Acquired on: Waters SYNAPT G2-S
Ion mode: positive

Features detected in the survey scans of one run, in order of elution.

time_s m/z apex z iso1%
45 132.988 4.3e3 - -
45 466.981 4.0e3 - -
45 277.092 3.9e3 - -
45 158.093 3.6e3 - -
45 123.056 3.6e3 - -
45 185.043 2.5e3 - -
45 101.060 2.3e3 - -
45 258.981 2.2e3 - -
45 126.067 1.9e3 - -
45 129.103 1.6e3 - -
45 111.056 1.1e3 - -
50 215.103 3.8e3 - -
50 269.075 3.6e3 - -
50 173.092 3.3e3 - -
50 283.141 3.1e3 - -
50 230.124 3.0e3 - -
50 196.060 2.7e3 - -
50 127.087 2.6e3 - -
50 197.054 2.4e3 - -
50 314.085 2.3e3 - -
50 209.057 2.1e3 - -
50 129.066 1.4e3 - -
50 332.097 1.3e3 - -
50 157.061 9.9e2 - -
54 141.041 3.9e3 - -
54 152.010 2.7e3 - -
54 162.022 2.7e3 - -
54 444.990 2.7e3 - -
54 259.078 2.2e3 - -
54 289.090 1.6e3 - -
54 225.085 1.5e3 - -
54 241.031 9.6e2 - -
57 201.956 4.1e3 - -
57 159.066 3.6e3 - -
57 255.096 3.6e3 - -
57 182.068 2.1e3 - -
57 175.108 2.0e3 - -
57 112.040 1.3e3 - -
57 172.040 1.2e3 - -
57 314.068 8.2e2 - -
62 259.166 3.3e3 - -
62 248.149 3.0e3 - -
62 327.069 2.9e3 - -
62 110.035 2.5e3 - -
62 218.049 2.2e3 - -
62 220.064 2.0e3 - -
62 263.110 1.7e3 - -
62 299.161 1.5e3 - -
62 197.090 1.3e3 - -
62 214.120 8.5e2 - -
66 204.064 4.2e3 - -
66 268.971 4.1e3 - -
66 195.077 2.2e3 - -
66 283.104 2.1e3 - -
66 401.103 8.8e2 - -
71 217.119 3.8e3 - -
71 198.075 3.5e3 - -
71 321.060 3.4e3 - -
71 158.082 2.4e3 - -
71 173.044 2.3e3 - -
71 258.110 1.7e3 - -
71 171.113 1.7e3 - -
71 180.012 1.5e3 - -
71 224.104 1.4e3 - -
71 281.075 1.3e3 - -
71 169.049 1.1e3 - -
71 361.173 8.9e2 - -
74 121.065 3.9e3 - -
74 194.081 3.9e3 - -
74 149.023 3.3e3 - -
74 435.106 2.4e3 - -
74 237.087 2.2e3 - -
74 260.059 1.1e3 - -
74 451.080 5.2e2 - -
79 270.096 2.1e3 - -
79 136.932 2.0e3 - -
79 234.966 6.9e2 - -
82 108.045 3.5e3 - -
82 104.071 3.4e3 - -
82 137.060 3.4e3 - -
82 185.093 3.1e3 - -
82 167.032 2.7e3 - -
82 359.038 2.7e3 - -
82 143.082 2.7e3 - -
82 143.035 2.2e3 - -
82 189.044 2.1e3 - -
82 418.132 2.0e3 - -
82 291.070 2.0e3 - -
82 230.048 1.9e3 - -
82 261.182 1.5e3 - -
82 381.019 1.3e3 - -
82 164.986 6.3e2 - -
82 144.993 4.8e2 - -
86 187.057 3.7e3 - -
86 139.004 3.0e3 - -
86 251.137 2.8e3 - -
86 162.054 1.5e3 - -
86 136.050 1.5e3 - -
86 306.107 9.9e2 - -
86 137.988 8.7e2 - -
91 258.117 4.2e3 - -
91 152.108 3.6e3 - -
91 279.095 3.2e3 - -
91 159.065 2.0e3 - -
91 142.066 1.9e3 - -
91 205.054 1.8e3 - -
91 397.171 1.3e3 - -
94 244.062 3.8e3 - -
94 155.082 3.5e3 - -
94 140.071 2.9e3 - -
94 221.065 2.1e3 - -
94 142.123 1.5e3 - -
99 303.106 2.4e3 - -
102 209.093 3.6e3 - -
102 210.076 3.4e3 - -
102 206.082 3.4e3 - -
102 183.066 3.3e3 - -
102 161.071 3.1e3 - -
102 191.082 2.3e3 - -
107 224.128 4.2e3 - -
107 269.161 4.1e3 - -
107 230.139 4.1e3 - -
107 226.119 4.0e3 - -
107 124.077 3.9e3 - -
107 375.188 3.1e3 - -
107 137.071 2.7e3 - -
107 368.097 2.2e3 - -
107 441.188 2.0e3 - -
107 288.088 1.9e3 - -
107 469.094 1.8e3 - -
111 125.072 4.3e3 - -
111 234.077 3.7e3 - -
111 155.070 3.7e3 - -
111 316.084 2.8e3 - -
111 308.152 2.7e3 - -
111 126.055 2.5e3 - -
111 241.069 2.2e3 - -
111 193.098 1.9e3 - -
111 334.163 1.6e3 - -
115 178.087 4.2e3 - -
115 230.120 3.6e3 - -
115 218.082 3.5e3 - -
115 222.113 3.1e3 - -
115 250.109 2.7e3 - -
115 286.072 2.4e3 - -
115 369.081 2.2e3 - -
120 236.092 4.2e3 - -
120 208.097 4.1e3 - -
120 212.091 4.1e3 - -
120 285.093 3.9e3 - -
120 154.087 3.5e3 - -
120 253.069 3.4e3 - -
120 299.110 3.1e3 - -
120 251.102 2.7e3 - -
120 227.090 2.6e3 - -
120 178.123 2.6e3 - -
120 199.096 2.5e3 - -
120 422.145 2.2e3 - -
120 441.136 1.9e3 - -
120 168.103 1.7e3 - -
120 239.140 1.6e3 - -
123 261.124 4.1e3 - -
123 252.086 3.8e3 - -
123 257.099 3.8e3 - -
123 234.114 3.6e3 - -
123 223.059 3.5e3 - -
123 283.165 3.3e3 - -
123 252.124 3.2e3 - -
123 382.114 3.1e3 - -
123 232.098 2.9e3 - -
123 396.131 2.8e3 - -
123 169.134 2.5e3 - -
123 133.065 2.2e3 - -
128 145.102 2.9e3 - -
128 313.126 2.0e3 - -
132 135.081 4.0e3 - -
132 167.107 3.4e3 - -
132 117.071 2.9e3 - -
132 205.123 2.7e3 - -
132 159.117 2.5e3 - -
132 343.138 2.5e3 - -
132 161.061 2.3e3 - -
132 161.097 2.2e3 - -
132 151.112 2.0e3 - -
132 153.091 1.8e3 - -
137 180.066 4.1e3 - -
137 282.133 1.7e3 - -
140 322.132 4.2e3 - -
140 353.158 3.2e3 - -
140 137.097 3.0e3 - -
140 313.162 2.4e3 - -
140 271.097 1.7e3 - -
144 469.204 4.0e3 - -
144 328.118 3.6e3 - -
144 165.092 3.1e3 - -
144 195.101 2.9e3 - -
144 351.142 2.8e3 - -
144 443.153 2.7e3 - -
144 244.097 2.3e3 - -
144 419.094 1.6e3 - -
